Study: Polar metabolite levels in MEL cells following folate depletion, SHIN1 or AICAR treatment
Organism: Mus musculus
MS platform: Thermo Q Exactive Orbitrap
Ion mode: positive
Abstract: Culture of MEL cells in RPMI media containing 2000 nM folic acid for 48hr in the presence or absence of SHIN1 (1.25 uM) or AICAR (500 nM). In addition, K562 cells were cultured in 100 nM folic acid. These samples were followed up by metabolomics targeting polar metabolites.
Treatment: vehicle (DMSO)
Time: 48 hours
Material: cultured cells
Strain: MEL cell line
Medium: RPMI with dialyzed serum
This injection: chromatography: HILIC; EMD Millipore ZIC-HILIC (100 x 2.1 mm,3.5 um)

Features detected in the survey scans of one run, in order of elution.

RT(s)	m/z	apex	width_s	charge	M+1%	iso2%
209	345.079	3.0e5	14	-	-	-
209	446.158	3.0e5	10	-	-	-
209	386.130	3.0e5	4	-	-	-
209	307.054	3.0e5	11	-	-	-
209	189.104	3.0e5	7	-	-	-
209	378.084	2.9e5	16	-	-	-
209	303.071	2.9e5	9	-	-	-
210	244.093	1.6e6	17	-	-	-
210	354.157	1.2e6	12	1	17	-
210	139.087	9.0e5	17	-	-	-
210	121.076	9.0e5	23	-	-	-
210	165.114	8.6e5	14	-	-	-
210	185.100	8.0e5	10	-	-	-
210	231.067	7.9e5	13	-	-	-
210	172.024	7.2e5	16	-	-	-
210	129.036	6.8e5	16	-	-	-
210	482.171	5.9e5	13	-	-	-
210	376.140	5.2e5	14	-	-	-
210	167.129	4.9e5	9	-	-	-
210	241.080	4.9e5	17	-	-	-
210	283.093	4.7e5	18	-	-	-
210	74.060	4.1e5	7	-	-	-
210	404.103	3.6e5	17	-	-	-
210	115.039	3.6e5	7	-	-	-
210	221.103	3.5e5	14	-	-	-
210	397.126	3.4e5	9	-	-	-
210	273.064	3.3e5	17	-	-	-
210	188.019	3.3e5	10	-	-	-
210	275.088	2.2e6	13	1	12	-
210	275.124	6.5e5	20	-	-	-
212	173.042	2.3e6	16	-	-	-
212	267.050	1.9e6	20	-	-	-
212	168.087	1.9e6	13	-	-	-
212	190.035	9.4e5	19	-	-	-
212	193.078	7.3e5	11	-	-	-
212	109.076	6.2e5	31	-	-	-
212	244.101	4.1e5	23	-	-	-
212	340.141	3.5e5	7	-	-	-
212	397.113	3.0e5	13	-	-	-
212	440.176	3.0e5	11	-	-	-
212	398.110	1.4e6	16	-	-	-
213	220.101	2.0e6	20	-	-	-
213	365.113	1.8e6	9	1	18	-
213	315.130	1.1e6	11	1	22	-
213	330.084	1.0e6	15	-	-	-
213	171.149	8.8e5	7	-	-	-
213	170.064	8.6e5	14	-	-	-
213	105.055	8.2e5	11	-	-	-
213	217.119	7.5e5	20	-	-	-
213	347.054	7.3e5	13	-	-	-
213	353.063	6.5e5	4	-	-	-
213	387.151	6.1e5	10	1	9	-
213	290.020	5.8e5	5	-	-	-
213	393.287	5.3e5	4	-	-	-
213	381.086	4.7e5	3	-	-	-
213	333.335	3.7e5	4	-	-	-
213	214.083	3.4e5	10	-	-	-
213	380.119	3.3e5	20	-	-	-
213	180.077	3.2e5	9	-	-	-
213	285.126	3.1e5	11	-	-	-
213	231.061	3.1e5	11	-	-	-
213	141.036	3.1e5	13	-	-	-
213	380.136	7.9e5	9	1	23	-
213	463.137	4.3e5	11	-	-	-
214	186.089	1.6e6	16	-	-	-
214	171.040	1.6e6	16	-	-	-
214	421.163	1.3e6	8	1	22	-
214	317.050	9.4e5	16	-	-	-
214	173.092	8.3e5	20	-	-	-
214	319.084	6.9e5	8	-	-	-
214	371.126	4.9e5	14	-	-	-
214	161.082	4.1e5	6	-	-	-
214	271.116	4.1e5	6	-	-	-
214	512.159	4.1e5	7	-	-	-
214	380.100	3.3e5	6	-	-	-
215	318.082	1.5e6	31	-	-	-
215	353.124	1.5e6	10	-	-	-
215	429.148	6.4e5	10	-	-	-
215	455.195	5.5e5	11	1	25	-
215	525.137	4.4e5	10	-	-	-
215	420.166	3.5e5	9	-	-	-
216	120.068	7.7e5	13	-	-	-
216	113.058	7.1e5	14	-	-	-
216	359.076	5.2e5	10	-	-	-
216	458.094	3.7e5	10	-	-	-
217	208.078	4.2e5	7	-	-	-
217	361.057	3.3e5	10	-	-	-
217	290.058	3.2e5	4	-	-	-
219	113.066	2.3e6	11	-	-	-
219	113.038	2.1e6	9	-	-	-
219	299.105	1.7e6	10	1	16	-
220	369.043	6.1e5	14	-	-	-
220	298.108	4.7e5	4	-	-	-
220	315.083	3.6e5	9	-	-	-
220	449.158	3.0e5	4	-	-	-
221	232.155	1.7e6	20	-	-	-
221	126.055	9.4e5	19	-	-	-
221	185.084	8.5e5	6	-	-	-
221	160.108	6.2e5	14	-	-	-
221	157.078	6.2e5	14	-	-	-
221	91.717	5.6e5	21	-	-	-
221	299.135	5.5e5	11	-	-	-
221	233.121	4.9e5	6	-	-	-
221	564.120	4.0e5	19	-	-	-
221	327.100	3.4e5	4	-	-	-
222	305.142	1.1e6	10	-	-	-
223	289.055	1.8e6	10	-	-	-
223	171.085	6.9e5	14	-	-	-
223	82.053	6.9e5	17	-	-	-
223	242.064	6.1e5	19	-	-	-
223	152.071	5.7e5	16	-	-	-
223	199.035	4.4e5	14	-	-	-
223	221.085	3.6e5	26	-	-	-
223	180.077	3.5e5	10	-	-	-
224	113.103	2.6e6	9	-	-	-
224	73.076	2.6e6	6	-	-	-
224	216.020	1.6e6	9	-	-	-
224	181.109	8.1e5	6	-	-	-
224	193.109	7.7e5	4	-	-	-
224	218.018	7.6e5	7	-	-	-
224	152.082	6.3e5	6	-	-	-
224	192.125	5.9e5	6	-	-	-
224	164.093	5.7e5	4	-	-	-
224	191.049	5.3e5	14	-	-	-
224	236.114	4.8e5	4	-	-	-
224	263.125	3.4e5	4	-	-	-
224	301.036	3.2e5	6	-	-	-
226	136.062	2.9e5	14	-	-	-
227	262.092	1.5e6	20	1	16	-
227	347.061	1.4e6	20	-	-	-
227	260.124	1.4e6	20	1	16	-
227	257.094	4.4e5	5	-	-	-
227	109.040	4.0e5	9	-	-	-
227	417.065	3.7e5	10	-	-	-
227	476.104	3.1e5	13	1	9	-
229	216.051	7.8e5	17	-	-	-
229	303.082	6.9e5	17	-	-	-
229	773.624	4.7e5	19	-	-	-
229	142.050	3.9e5	9	-	-	-
229	154.050	3.1e5	10	-	-	-
230	87.092	2.6e6	13	-	-	-
230	99.055	2.6e6	9	-	-	-
230	163.098	2.5e6	6	-	-	-
230	73.076	2.1e6	6	-	-	-
230	97.076	1.9e6	6	-	-	-
230	136.087	1.8e6	6	-	-	-
230	138.103	1.6e6	29	-	-	-
230	364.088	1.5e6	20	-	-	-
230	319.114	1.1e6	26	-	-	-
230	375.121	9.4e5	11	-	-	-
230	138.066	8.6e5	40	-	-	-
230	167.129	8.5e5	6	-	-	-
230	175.098	6.4e5	33	-	-	-
230	342.140	5.7e5	12	-	-	-
230	221.103	3.2e5	6	-	-	-
230	223.119	3.0e5	7	-	-	-
231	131.034	2.1e6	10	-	-	-
231	186.076	1.0e6	20	-	-	-
231	200.103	6.7e5	20	-	-	-
231	720.590	4.2e5	19	-	-	-
231	200.056	4.0e5	30	-	-	-
231	317.098	3.3e5	21	-	-	-
231	318.130	3.3e5	22	-	-	-
231	211.072	3.3e5	14	-	-	-
231	202.083	3.1e5	14	-	-	-
233	150.113	2.7e6	11	-	-	-
233	168.066	2.1e6	13	-	-	-
233	201.051	2.0e6	22	-	-	-
233	203.067	1.6e6	17	-	-	-
233	228.062	1.4e6	30	-	-	-
233	174.076	1.2e6	11	-	-	-
233	180.078	9.7e5	9	-	-	-
233	197.056	8.7e5	19	-	-	-
233	144.066	8.2e5	23	-	-	-
233	160.061	6.4e5	66	-	-	-
233	271.075	6.3e5	10	-	-	-
233	145.061	6.0e5	14	-	-	-
233	220.045	5.2e5	20	-	-	-
233	173.056	4.8e5	20	-	-	-
233	198.088	4.6e5	24	-	-	-
233	232.093	3.7e5	19	-	-	-
233	279.159	3.4e5	20	-	-	-
233	264.108	3.2e5	11	-	-	-
233	211.119	3.0e5	10	-	-	-
233	124.040	3.0e5	14	-	-	-
233	279.119	2.9e5	7	-	-	-
234	185.056	2.2e6	17	-	-	-
234	321.056	1.8e6	14	1	10	1
234	218.080	1.0e6	14	-	-	-
234	412.109	6.8e5	15	-	-	-
234	256.093	5.9e5	22	-	-	-
234	184.072	5.0e5	36	-	-	-
234	291.119	4.8e5	13	-	-	-
234	230.066	4.5e5	23	-	-	-
234	272.096	4.4e5	17	-	-	-
234	789.618	4.2e5	20	-	-	-
234	225.087	3.9e5	19	-	-	-
234	214.091	3.8e5	31	-	-	-
234	255.038	3.5e5	9	-	-	-
234	784.585	3.5e5	19	-	-	-
234	746.571	3.0e5	10	-	-	-
234	206.066	3.0e5	10	-	-	-
236	135.079	1.0e6	4	-	-	-
236	167.045	7.0e5	17	-	-	-
236	241.082	5.9e5	17	-	-	-
236	156.066	4.0e5	19	-	-	-
236	237.048	3.0e5	13	-	-	-
237	310.113	2.3e6	16	-	-	-
237	180.078	1.6e6	10	-	-	-
237	404.147	1.3e6	11	1	19	-
237	217.074	1.2e6	14	-	-	-
237	217.071	1.2e6	17	-	-	-
237	441.144	5.2e5	9	-	-	-
237	320.060	4.6e5	13	-	-	-
237	234.134	4.3e5	41	-	-	-
237	338.125	3.9e5	16	1	8	-
237	232.119	3.8e5	13	-	-	-
237	217.098	3.8e5	6	-	-	-
237	141.077	3.8e5	13	-	-	-
239	209.103	7.1e5	17	-	-	-
239	183.088	3.6e5	19	-	-	-
240	116.034	4.5e5	7	-	-	-
240	313.103	3.3e5	14	-	-	-
240	180.150	2.9e5	11	-	-	-
242	213.087	1.5e6	27	-	-	-
242	171.040	1.4e6	34	-	-	-
242	238.092	1.2e6	50	-	-	-
242	343.114	6.2e5	20	1	7	-
242	231.061	4.3e5	33	-	-	-
242	128.107	4.2e5	26	-	-	-
242	176.056	4.0e5	32	-	-	-
242	169.097	3.6e5	27	-	-	-
242	775.640	3.3e5	46	-	-	-
242	403.151	3.0e5	13	-	-	-
242	375.104	2.9e5	9	-	-	-
243	97.076	2.0e6	6	-	-	-
243	107.060	1.3e6	6	-	-	-
243	153.066	1.2e6	27	-	-	-
243	115.087	1.2e6	29	-	-	-
243	219.114	1.1e6	23	-	-	-
243	128.082	9.0e5	34	-	-	-
243	227.103	7.3e5	30	-	-	-
243	207.088	6.6e5	19	-	-	-
243	144.077	6.2e5	10	-	-	-
243	229.119	3.5e5	19	-	-	-
243	188.093	3.0e5	9	-	-	-
244	144.982	2.5e6	6	-	-	-
244	99.055	2.3e6	7	-	-	-
244	179.093	1.5e6	30	-	-	-
244	158.191	1.1e6	23	-	-	-
244	146.981	1.1e6	6	-	-	-
244	139.087	5.1e5	34	-	-	-
246	114.092	1.7e6	19	-	-	-
246	125.082	1.6e6	40	-	-	-
246	115.050	8.3e5	16	-	-	-
246	180.152	5.5e5	14	-	-	-
246	132.102	4.8e5	9	-	-	-
246	176.093	4.8e5	26	-	-	-
246	132.077	4.5e5	7	-	-	-
246	136.077	3.9e5	7	-	-	-
247	180.079	2.2e6	16	-	-	-
247	165.114	1.4e6	23	-	-	-
247	178.109	1.4e6	21	-	-	-
247	161.082	8.1e5	19	-	-	-
247	196.120	6.0e5	26	-	-	-
247	194.140	5.3e5	16	-	-	-
247	113.090	4.1e5	14	-	-	-
247	205.087	3.3e5	19	-	-	-
247	219.135	3.0e5	9	-	-	-
249	180.095	1.9e6	13	-	-	-
249	135.079	1.5e6	6	-	-	-
249	166.109	1.4e6	16	-	-	-
249	274.104	1.4e6	17	-	-	-
249	367.152	1.1e6	20	1	21	-
249	272.075	3.1e5	8	-	-	-
250	250.092	2.0e6	36	1	11	-
250	203.103	1.6e6	21	-	-	-
250	229.082	1.3e6	61	-	-	-
250	206.083	1.2e6	29	-	-	-
250	366.156	3.5e5	16	-	-	-
250	88.039	3.5e5	34	-	-	-
250	285.061	2.9e5	9	-	-	-
252	105.063	2.6e6	14	-	-	-
252	87.052	1.1e6	14	-	-	-
252	190.071	8.2e5	93	-	-	-
252	95.024	8.1e5	16	-	-	-
252	276.072	6.1e5	27	-	-	-
252	72.044	5.3e5	19	-	-	-
252	113.035	4.5e5	10	-	-	-
252	148.982	3.7e5	19	-	-	-
252	74.097	3.5e5	19	-	-	-
252	773.624	3.2e5	16	-	-	-
252	213.051	2.9e5	29	-	-	-
253	87.092	2.5e6	9	-	-	-
253	284.061	2.4e6	24	-	-	-
253	185.100	2.3e6	19	-	-	-
253	139.098	1.0e6	29	-	-	-
253	130.098	9.2e5	29	-	-	-
253	348.093	9.2e5	45	-	-	-
253	169.109	7.5e5	40	-	-	-
253	87.055	7.0e5	7	-	-	-
253	283.064	6.7e5	23	-	-	-
253	74.060	6.4e5	34	-	-	-
253	253.111	6.4e5	17	-	-	-
253	202.069	6.0e5	24	-	-	-
253	140.118	5.3e5	20	-	-	-
253	744.590	5.1e5	17	-	-	-
253	162.059	5.1e5	16	-	-	-
253	144.113	5.0e5	34	-	-	-
253	89.071	4.7e5	9	-	-	-
253	204.125	4.2e5	36	-	-	-
253	129.102	4.1e5	27	-	-	-
253	255.061	4.1e5	15	-	-	-
253	274.091	3.9e5	12	-	-	-
253	183.088	3.9e5	10	-	-	-
253	114.103	3.9e5	10	-	-	-
253	152.118	3.7e5	19	-	-	-
253	272.088	3.2e5	27	-	-	-
254	202.035	3.2e5	19	-	-	-
255	367.140	1.1e6	14	-	-	-
256	302.071	2.6e6	14	-	-	-
256	386.147	2.0e6	10	1	14	2
256	181.071	1.3e6	13	-	-	-
256	163.060	1.2e6	13	-	-	-
256	226.119	9.1e5	29	-	-	-
256	472.110	8.3e5	11	1	15	-
256	301.075	7.2e5	13	-	-	-
256	234.061	7.0e5	40	-	-	-
256	258.109	6.5e5	20	-	-	-
256	340.135	6.4e5	13	1	4	-
256	490.121	5.6e5	10	1	29	-
256	198.098	5.5e5	13	-	-	-
256	340.105	4.2e5	10	1	5	-
256	390.118	4.0e5	13	1	5	-
256	489.124	3.9e5	9	-	-	-
256	391.102	3.5e5	13	-	-	-
256	180.102	3.3e5	6	-	-	-
256	265.120	3.1e5	19	-	-	-
257	149.045	9.1e5	11	-	-	-
257	548.201	8.5e5	9	1	19	-
257	302.107	7.0e5	16	-	-	-
257	307.026	5.5e5	14	-	-	-
257	385.150	5.0e5	11	-	-	-
257	156.066	3.8e5	16	-	-	-
257	224.094	3.4e5	10	-	-	-
259	181.084	1.1e6	37	-	-	-
259	143.074	5.4e5	14	-	-	-
259	180.150	4.9e5	7	-	-	-
259	90.055	4.8e5	57	-	-	-
259	84.044	3.9e5	36	-	-	-
259	143.126	3.6e5	7	-	-	-
259	471.113	3.4e5	13	-	-	-
259	331.131	1.9e6	10	-	-	-
259	287.088	1.2e6	18	-	-	-
259	314.092	7.3e5	17	-	-	-
260	216.098	2.5e6	28	-	-	-
260	369.139	7.6e5	14	-	-	-
260	206.103	7.3e5	56	-	-	-
260	180.022	6.0e5	27	-	-	-
260	428.121	5.0e5	17	1	8	-
260	168.113	4.1e5	34	-	-	-
260	720.590	3.8e5	20	-	-	-
260	232.119	3.7e5	10	-	-	-
260	147.077	3.6e5	24	-	-	-
260	303.072	3.1e5	27	-	-	-
260	218.104	3.1e5	13	-	-	-
260	223.119	3.1e5	13	-	-	-
260	259.130	2.9e5	16	-	-	-
262	104.107	2.3e6	6	-	-	-
262	107.061	2.3e6	23	-	-	-
262	136.062	1.8e6	18	-	-	-
262	257.077	1.4e6	27	1	17	-
262	400.968	1.2e6	4	-	-	-
262	274.975	1.2e6	4	-	-	-
262	112.039	1.0e6	18	-	-	-
262	290.949	8.2e5	4	-	-	-
262	162.040	7.3e5	16	-	-	-
262	416.942	6.7e5	4	-	-	-
262	330.134	5.3e5	10	-	-	-
262	526.962	4.5e5	4	-	-	-
262	332.135	3.1e5	9	-	-	-
262	330.147	3.1e5	16	1	8	-
262	169.097	3.1e5	10	-	-	-
263	180.097	1.6e6	4	-	-	-
263	330.082	3.4e5	49	-	-	-
264	73.076	2.5e6	6	-	-	-
264	117.066	9.4e5	4	-	-	-
264	193.109	7.6e5	9	-	-	-
264	143.089	6.9e5	14	-	-	-
264	164.093	5.5e5	33	-	-	-
264	176.093	4.4e5	21	-	-	-
264	142.061	4.0e5	34	-	-	-
264	228.098	3.5e5	41	-	-	-
266	143.076	1.9e6	13	-	-	-
266	144.079	1.8e6	17	-	-	-
266	145.086	1.0e6	17	-	-	-
266	217.119	6.9e5	30	-	-	-
266	298.056	6.9e5	36	-	-	-
266	143.128	5.4e5	10	-	-	-
266	236.114	4.5e5	26	-	-	-
